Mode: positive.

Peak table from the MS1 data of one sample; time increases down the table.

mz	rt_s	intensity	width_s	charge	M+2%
998.562	203	5.2e3	3	-	-
830.355	203	2.6e4	4	-	-
692.216	203	1.1e4	2	-	-
998.879	203	4.6e3	4	-	-
830.459	204	2.7e4	3	-	-
922.617	204	2.1e4	4	-	-
922.507	204	2.0e4	4	-	-
922.395	204	1.8e4	4	3	-
922.954	204	9.5e3	4	-	-
926.829	204	3.8e3	3	-	-
754.963	204	2.1e4	4	-	-
830.659	204	1.8e4	3	-	-
755.146	204	1.7e4	4	-	-
922.842	204	1.3e4	4	-	-
447.387	204	1.0e4	2	-	-
755.329	204	9.5e3	3	-	-
830.860	204	7.6e3	3	-	-
830.961	204	3.7e3	3	-	-
426.672	204	2.9e4	2	1	-
755.053	204	2.2e4	4	-	-
509.139	204	1.4e4	2	1	31
377.185	204	1.3e4	2	1	33
463.143	204	1.3e4	3	1	39
126.128	204	1.1e4	3	-	-
855.375	204	8.5e3	2	1	100
389.207	204	6.5e3	2	-	-
526.129	204	5.2e3	2	-	-
834.251	204	4.3e3	3	-	-
991.373	205	4.2e3	3	-	-
991.126	205	3.6e3	4	-	-
284.126	205	1.0e4	2	3	-
406.714	205	8.6e3	2	2	-
397.708	205	7.1e3	2	2	-
417.699	205	4.4e3	2	2	-
362.149	205	3.7e3	2	3	-
388.193	206	1.8e4	2	2	-
203.063	206	8.8e3	3	-	-
542.719	206	7.4e3	2	2	-
523.744	206	4.8e3	2	2	-
758.708	206	2.1e4	2	-	-
774.399	206	1.4e4	2	-	-
363.515	206	9.1e3	2	3	-
544.769	206	7.8e3	2	2	-
742.451	206	7.7e3	1	-	-
718.710	206	5.9e3	2	-	-
536.781	206	4.4e3	3	2	-
543.215	206	3.9e3	3	2	-
239.969	206	6.1e3	6	-	-
726.404	207	5.4e3	3	-	-
231.907	207	4.7e3	28	-	-
411.173	207	1.9e4	1	1	-
637.866	207	9.6e3	2	1	-
638.358	207	9.5e3	2	-	-
433.153	207	4.0e3	2	-	-
742.397	207	1.7e4	2	1	-
638.013	207	5.2e3	2	-	-
691.360	207	3.6e3	2	3	-
573.279	208	1.0e4	2	2	-
395.170	208	6.5e3	2	3	-
574.603	209	5.6e3	2	-	-
584.265	209	4.3e3	3	2	-
732.726	209	1.9e4	2	-	-
772.723	209	1.4e4	2	-	-
788.417	209	1.3e4	3	1	15
775.571	209	5.7e3	3	-	-
304.249	209	5.5e3	3	-	-
835.076	209	5.0e3	3	-	-
716.421	210	8.2e3	3	1	-
558.327	210	5.4e3	3	1	-
331.210	210	7.0e3	4	-	-
736.445	211	2.1e4	4	1	-
316.057	211	1.6e4	2	-	-
198.942	211	1.5e4	1	-	-
188.918	211	9.1e3	1	-	-
151.035	211	7.5e3	22	-	-
231.910	211	7.5e3	2	-	-
280.097	211	6.7e3	2	-	-
560.341	211	2.8e4	2	1	-
590.354	211	2.0e4	2	1	-
572.341	211	1.7e4	2	1	-
770.427	211	1.6e4	2	1	-
730.428	211	4.0e3	3	-	-
255.945	212	1.2e4	115	-	-
193.132	212	3.6e3	3	-	-
551.788	213	1.4e4	2	2	-
733.453	213	3.1e4	3	-	-
272.933	213	7.1e3	18	-	-
678.775	214	4.7e3	3	-	-
631.063	214	4.2e3	3	2	-
750.742	214	3.6e3	3	-	-
706.435	214	1.5e4	4	1	-
760.418	214	7.0e3	3	-	-
690.131	214	6.6e3	2	-	-
631.314	214	5.8e3	3	2	-
678.573	214	5.0e3	2	-	-
689.628	214	4.8e3	3	-	-
236.999	214	4.2e3	76	-	-
728.417	214	2.8e4	3	1	26
689.881	214	7.4e3	3	2	-
877.958	214	5.6e3	2	2	-
598.823	215	6.7e3	3	2	-
599.074	215	9.0e3	3	2	-
599.982	215	4.6e3	2	3	-
740.416	215	1.8e4	3	-	-
640.979	215	6.6e3	3	3	-
556.347	215	4.0e3	3	-	-
432.347	216	5.0e3	2	-	-
695.881	216	9.2e3	2	2	-
476.909	216	6.5e3	2	3	-
239.969	216	6.3e3	6	-	-
706.871	216	4.8e3	2	1	-
714.854	216	4.0e3	2	-	-
562.357	217	1.7e4	3	1	-
607.553	217	5.7e3	2	2	-
236.168	217	4.0e3	5	-	-
607.299	217	3.9e3	3	2	-
149.060	217	9.6e3	3	-	-
720.938	217	6.8e3	2	-	-
563.357	217	3.8e3	3	-	-
295.049	217	3.7e3	3	-	-
742.709	217	1.2e4	3	-	-
684.429	217	7.7e3	4	1	-
759.412	217	6.4e3	3	-	-
522.341	218	1.6e4	4	1	-
576.616	218	1.3e4	3	-	-
540.351	218	1.3e4	4	1	-
525.452	218	5.8e3	2	-	-
868.757	218	3.9e3	1	3	-
861.427	218	2.8e4	3	3	-
656.061	218	1.7e4	2	2	-
655.811	218	1.3e4	3	2	-
525.052	218	1.2e4	3	-	-
525.252	218	1.0e4	3	-	-
754.431	218	1.0e4	3	1	-
524.852	218	9.0e3	3	-	-
874.071	218	4.5e3	3	3	-
874.084	218	4.6e3	3	3	-
665.546	218	3.8e3	2	2	-
312.154	218	3.7e3	2	-	-
736.647	219	3.0e4	2	-	-
736.148	219	2.0e4	2	1	-
272.936	219	7.1e3	3	-	-
745.883	219	6.9e3	2	2	-
596.911	219	6.6e3	2	-	-
746.139	219	6.1e3	2	-	-
456.187	219	5.9e3	2	2	-
981.192	219	5.1e3	2	3	-
726.401	219	4.7e3	7	-	-
586.320	219	4.6e3	3	-	-
745.630	219	3.8e3	2	-	-
745.438	219	3.6e3	4	-	-
597.112	219	4.6e3	2	-	-
736.397	219	3.1e4	3	2	-
371.264	219	5.3e3	24	2	-
586.326	219	5.0e3	2	-	-
596.338	220	8.6e3	2	-	-
703.575	220	7.4e3	20	-	-
231.907	220	4.9e3	13	-	-
790.765	220	4.4e3	3	3	-
737.404	221	2.0e4	2	-	-
884.677	221	1.9e4	3	-	-
884.479	221	1.7e4	2	1	-
884.880	221	1.6e4	2	-	-
737.236	221	1.4e4	3	3	-
737.737	221	1.2e4	2	-	-
885.079	221	1.0e4	3	-	-
737.067	221	6.7e3	2	1	-
885.280	221	5.9e3	3	-	-
884.275	221	5.7e3	3	-	-
743.726	221	5.2e3	2	-	-
508.327	221	4.3e3	2	3	-
743.560	221	4.1e3	2	3	-
892.269	221	3.7e3	3	-	-
580.346	221	6.5e3	2	-	-
756.405	221	1.2e4	2	1	-
560.348	221	4.7e3	2	-	-
239.966	222	6.2e3	13	-	-
542.330	222	2.1e4	2	1	-
416.351	222	1.7e4	2	1	-
700.422	222	8.8e3	2	1	-
867.129	222	5.8e3	3	3	-
660.336	223	3.6e3	3	-	-
272.933	223	7.5e3	42	-	-
746.428	223	7.2e3	3	-	-
537.679	223	4.2e3	2	3	-
857.457	223	4.0e3	2	3	-
588.340	224	5.6e3	3	1	-
595.349	224	3.8e3	2	1	-
782.427	224	5.1e3	2	2	-
782.677	224	4.0e3	2	-	-
552.352	224	3.8e3	2	3	-
546.366	224	3.7e3	3	-	-
712.421	224	3.5e3	4	-	-
690.441	224	9.2e3	2	1	-
714.442	224	9.0e3	3	1	-
257.975	224	3.6e3	6	-	-
538.337	225	1.1e4	2	-	-
696.432	225	4.1e3	2	-	-
567.028	225	4.0e3	2	3	-
337.226	225	3.9e3	2	-	-
560.342	225	9.4e3	4	1	-
326.084	225	7.6e3	2	-	-
824.780	225	6.3e3	2	3	-
860.846	226	8.7e3	2	-	-
861.251	226	8.1e3	2	-	-
711.386	226	6.8e3	3	3	-
772.913	226	4.4e3	2	-	-
934.002	226	4.0e3	3	-	-
744.387	226	3.9e3	2	-	-
853.459	226	2.7e4	2	1	-
761.912	226	2.1e4	3	-	-
853.661	226	2.0e4	2	-	-
914.090	226	1.9e4	3	-	-
853.259	226	1.9e4	2	1	-
914.295	226	1.7e4	3	-	-
761.745	226	1.6e4	3	3	-
913.891	226	1.5e4	3	1	-
706.436	226	1.3e4	3	-	-
853.861	226	1.3e4	2	-	-
762.249	226	1.2e4	3	-	-
893.243	226	1.2e4	4	-	-
914.494	226	1.2e4	3	-	-
892.991	226	1.1e4	4	2	-
717.709	226	9.8e3	3	-	-
861.049	226	9.7e3	3	-	-
861.243	226	8.8e3	3	-	-
773.419	226	7.9e3	2	-	-
717.539	226	7.9e3	3	3	-
694.319	226	7.3e3	2	-	-
892.740	226	5.9e3	4	1	-
861.448	226	5.8e3	3	-	-
711.220	226	5.7e3	2	3	-
494.310	226	5.7e3	3	-	-
913.691	226	5.7e3	2	-	-
718.041	226	5.1e3	3	-	-
857.853	226	4.0e3	2	-	-
857.656	226	4.0e3	2	-	-
858.255	226	3.9e3	2	-	-
858.057	226	3.9e3	2	-	-
933.755	226	3.8e3	4	2	-
782.563	226	3.7e3	6	-	-
761.583	226	8.4e3	4	1	-
853.061	226	7.9e3	2	1	-
773.162	226	6.7e3	3	2	-
914.691	226	6.3e3	3	-	-
989.518	226	4.5e3	2	2	-
768.241	226	4.4e3	2	3	-
921.685	226	4.4e3	3	-	-
868.231	226	4.1e3	3	-	-
768.068	226	4.1e3	3	2	-
921.885	226	3.6e3	3	-	-
929.157	227	1.9e4	2	3	-
706.860	227	1.4e4	2	2	-
697.372	227	1.2e4	2	2	-
706.611	227	9.2e3	2	2	-
697.120	227	7.3e3	2	2	-
565.691	227	7.0e3	3	-	-
565.891	227	6.0e3	2	-	-
702.864	227	5.4e3	2	-	-
766.699	227	4.7e3	3	3	-
941.807	227	3.8e3	2	3	-
937.151	227	3.7e3	2	-	-
385.147	227	2.0e4	2	1	-
565.490	227	4.9e3	2	-	-
708.356	227	4.5e3	2	-	-
734.441	228	1.2e4	3	-	-
835.432	228	6.9e3	2	-	-
831.376	228	6.8e3	3	3	-
827.645	228	6.6e3	3	-	-
239.969	228	5.9e3	7	-	-
826.054	228	4.4e3	3	3	-
828.251	228	4.4e3	3	-	-
633.524	228	4.1e3	2	2	-
835.637	228	4.1e3	2	-	-
624.037	228	1.8e4	3	2	-
623.786	228	1.2e4	3	2	-
827.847	228	7.4e3	2	-	-
614.551	228	7.1e3	3	2	-
499.431	228	6.5e3	3	-	-
828.051	228	6.2e3	3	-	-
499.632	228	5.9e3	3	-	-
614.299	228	4.8e3	3	2	-
620.044	228	4.5e3	3	2	-
835.236	228	4.4e3	2	-	-
231.907	228	4.4e3	14	-	-
827.439	228	3.8e3	3	1	-
566.263	228	3.8e3	3	-	-
696.365	228	3.6e3	2	-	-
819.727	229	1.8e4	3	-	-
499.231	229	5.9e3	3	-	-
544.346	229	2.9e4	2	1	-
720.938	229	1.9e4	2	-	-
379.704	229	1.1e4	3	2	-
412.283	229	1.1e4	3	1	-
430.294	229	7.4e3	2	1	-
726.459	229	7.2e3	1	-	-
204.174	229	4.2e3	2	-	-
721.075	229	3.9e3	1	-	-
144.101	229	3.7e3	2	-	-
526.337	229	1.6e4	2	1	-
684.428	229	9.2e3	3	1	-
365.231	229	5.8e3	2	-	-
742.927	229	5.4e3	1	-	-
588.373	229	4.9e3	3	-	-
724.418	229	4.3e3	3	-	-
871.719	229	3.7e3	2	-	-
872.224	230	8.3e3	3	-	-
871.970	230	8.3e3	2	2	-
746.431	230	7.5e3	2	-	-
872.727	230	3.8e3	2	-	-
712.423	230	6.0e3	3	-	-
733.016	230	5.2e3	2	1	-
733.686	230	4.4e3	3	-	-
886.471	230	2.0e4	3	3	-
674.847	230	1.2e4	2	2	-
674.594	230	9.0e3	2	2	-
665.358	230	7.3e3	2	2	-
807.434	230	5.1e3	3	-	-
665.112	230	4.8e3	2	2	-
807.635	230	4.7e3	3	-	-
899.119	230	4.4e3	2	3	-
670.848	230	4.3e3	2	-	-
815.436	230	4.2e3	2	-	-
540.077	230	5.9e3	2	-	-
894.136	230	4.3e3	2	-	-
589.039	230	3.9e3	3	2	-
479.020	230	3.7e3	2	-	-
785.046	231	2.5e4	3	3	-
598.775	231	1.0e4	3	2	-
598.524	231	8.1e3	3	2	-
589.287	231	4.6e3	3	2	-
797.696	231	4.6e3	3	3	-
719.452	231	6.2e3	2	-	-
479.225	231	4.6e3	2	-	-
361.200	231	4.0e3	2	-	-
479.422	231	3.6e3	3	-	-
819.435	231	4.4e3	3	-	-
598.355	231	3.6e3	4	-	-
558.603	232	3.2e4	2	-	-
576.930	232	3.1e4	2	-	-
716.730	232	2.7e4	2	-	-
736.603	232	2.1e4	2	-	-
577.943	232	1.3e4	2	-	-
409.714	232	1.3e4	3	2	-
158.118	232	1.3e4	2	-	-
741.476	232	1.3e4	2	-	-
756.948	232	1.0e4	3	-	-
418.210	232	7.9e3	3	2	-
739.844	232	7.6e3	2	-	-
578.110	232	6.6e3	2	-	-
482.309	232	5.5e3	3	1	-
500.322	232	5.3e3	3	-	-
522.575	232	5.3e3	2	-	-
738.142	232	5.2e3	2	-	-
818.426	232	4.6e3	2	-	-
737.963	232	3.9e3	1	-	-
738.277	232	3.9e3	2	-	-
740.474	232	9.5e3	3	-	-
239.966	233	5.8e3	2	-	-
255.945	233	9.9e3	3	-	-
805.426	233	4.0e3	3	3	-
852.790	234	6.2e3	3	3	-
770.428	234	2.0e4	3	1	-
649.582	234	5.4e3	2	2	-
943.711	234	1.1e4	3	-	-
943.909	234	8.2e3	3	-	-
822.437	234	7.5e3	3	2	-
822.602	234	7.0e3	2	-	-
986.718	234	6.1e3	3	-	-
986.517	234	4.8e3	2	-	-
987.121	234	4.8e3	2	-	-
944.113	234	4.6e3	3	-	-
542.367	235	3.1e4	2	1	-
786.421	235	1.4e4	3	-	-
943.702	235	1.2e4	3	-	-
943.505	235	1.1e4	3	-	-
786.255	235	9.2e3	3	3	-
786.759	235	8.5e3	3	-	-
943.307	235	7.8e3	3	-	-
986.922	235	6.4e3	2	-	-
686.446	235	6.1e3	2	-	-
944.102	235	4.3e3	3	-	-
524.354	235	1.2e4	3	1	-
786.092	235	4.1e3	2	1	-
710.408	236	2.7e4	2	1	-
740.418	236	1.9e4	2	-	-
718.439	236	1.8e4	3	1	-
742.427	236	8.3e3	3	-	-
782.574	236	4.8e3	2	-	-
751.699	236	4.2e3	3	3	-
508.325	236	3.8e3	2	-	-
760.585	236	1.1e4	24	-	-
689.567	236	8.4e3	3	-	-
255.945	236	8.2e3	10	-	-
689.765	236	8.4e3	3	-	-
689.967	236	5.9e3	3	-	-
861.955	236	5.1e3	3	2	-
862.207	236	4.5e3	2	-	-
689.368	236	3.9e3	3	-	-
690.170	236	3.8e3	2	-	-
